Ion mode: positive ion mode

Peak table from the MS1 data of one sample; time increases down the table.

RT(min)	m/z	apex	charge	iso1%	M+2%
4.63	370.246	5.2e1	-	-	-
4.63	107.071	1.5e1	-	-	-
4.63	369.125	3.8e1	-	-	-
4.63	488.302	2.7e1	-	-	-
4.63	252.095	1.4e1	-	-	-
4.63	158.006	1.3e1	-	-	-
4.64	559.161	5.3e1	-	-	-
4.64	555.234	2.0e1	-	-	-
4.64	647.315	1.6e1	-	-	-
4.64	110.019	1.2e1	-	-	-
4.66	543.194	5.8e1	-	-	-
4.66	578.160	3.8e1	-	-	-
4.68	625.171	3.6e1	-	-	-
4.68	303.051	3.3e1	-	-	-
4.68	541.252	2.2e1	-	-	-
4.68	439.102	1.6e1	-	-	-
4.68	332.164	5.8e1	-	-	-
4.68	375.008	3.9e1	-	-	-
4.68	522.214	3.0e1	-	-	-
4.70	318.183	3.3e1	-	-	-
4.70	111.988	1.2e1	-	-	-
4.73	316.051	5.7e1	-	-	-
4.73	186.956	3.1e1	-	-	-
4.74	735.899	3.1e1	-	-	-
4.74	566.151	2.1e1	-	-	-
4.74	709.286	1.4e1	-	-	-
4.74	158.000	1.4e1	-	-	-
4.74	112.960	1.0e1	-	-	-
4.74	578.171	4.6e1	-	-	-
4.74	656.184	4.2e1	-	-	-
4.75	374.146	1.5e1	-	-	-
4.76	479.132	6.1e1	-	-	-
4.76	110.016	1.5e1	-	-	-
4.77	373.137	2.2e1	-	-	-
4.79	498.267	3.9e1	-	-	-
4.79	112.019	1.9e1	-	-	-
4.79	169.981	1.2e1	-	-	-
4.81	111.981	1.6e1	-	-	-
4.81	759.359	1.0e1	-	-	-
4.83	165.056	5.8e1	-	-	-
4.83	465.229	1.3e1	-	-	-
4.84	375.010	6.4e1	-	-	-
4.84	679.100	2.7e1	-	-	-
4.84	395.194	2.6e1	-	-	-
4.84	211.138	1.9e1	-	-	-
4.84	1656.376	1.5e1	-	-	-
4.85	854.131	5.8e1	-	-	-
4.85	624.289	3.9e1	-	-	-
4.85	1104.187	2.9e1	-	-	-
4.85	851.272	1.8e1	-	-	-
4.85	1293.363	4.6e1	-	-	-
4.85	195.066	2.9e1	-	-	-
4.85	763.189	2.2e1	-	-	-
4.86	813.172	4.6e1	1	36	-
4.86	1625.339	4.6e1	-	-	-
4.86	742.899	4.1e1	-	-	-
4.86	809.157	4.0e1	-	-	-
4.86	678.091	3.6e1	-	-	-
4.86	783.663	1.7e1	-	-	-
4.87	827.137	3.8e1	-	-	-
4.87	795.140	3.7e1	-	-	-
4.87	1574.428	1.6e1	-	-	-
4.88	1596.351	5.0e1	-	-	-
4.88	785.191	3.4e1	-	-	-
4.88	479.099	3.3e1	-	-	-
4.88	579.151	1.1e1	-	-	-
4.89	797.676	4.5e1	-	-	-
4.90	625.184	5.8e1	-	-	-
4.90	111.021	3.7e1	-	-	-
4.90	648.080	3.7e1	-	-	-
4.90	341.136	2.1e1	-	-	-
4.90	626.178	1.5e1	-	-	-
4.91	641.194	2.8e1	-	-	-
4.91	663.313	2.3e1	-	-	-
4.92	463.126	6.2e1	-	-	-
4.92	186.959	3.2e1	-	-	-
4.92	626.288	2.2e1	-	-	-
4.92	467.028	8.1e0	-	-	-
4.93	706.310	3.2e1	-	-	-
4.93	391.143	1.1e1	-	-	-
4.94	433.086	2.8e1	-	-	-
4.94	505.032	1.7e1	-	-	-
4.94	154.992	9.1e0	-	-	-
4.95	110.020	1.6e1	-	-	-
4.96	159.964	1.6e1	-	-	-
4.96	100.510	1.4e1	-	-	-
4.96	112.960	1.1e1	-	-	-
4.96	607.175	1.9e1	-	-	-
4.97	115.969	2.0e1	-	-	-
4.98	624.278	5.9e1	-	-	-
4.98	339.093	2.1e1	-	-	-
4.98	401.152	1.9e1	-	-	-
4.99	700.199	5.8e1	-	-	-
4.99	803.212	2.6e1	-	-	-
5.01	565.148	2.7e1	-	-	-
5.01	438.103	5.3e1	-	-	-
5.01	531.168	3.8e1	-	-	-
5.01	177.059	1.8e1	-	-	-
5.01	169.984	1.3e1	-	-	-
5.02	209.156	5.1e1	-	-	-
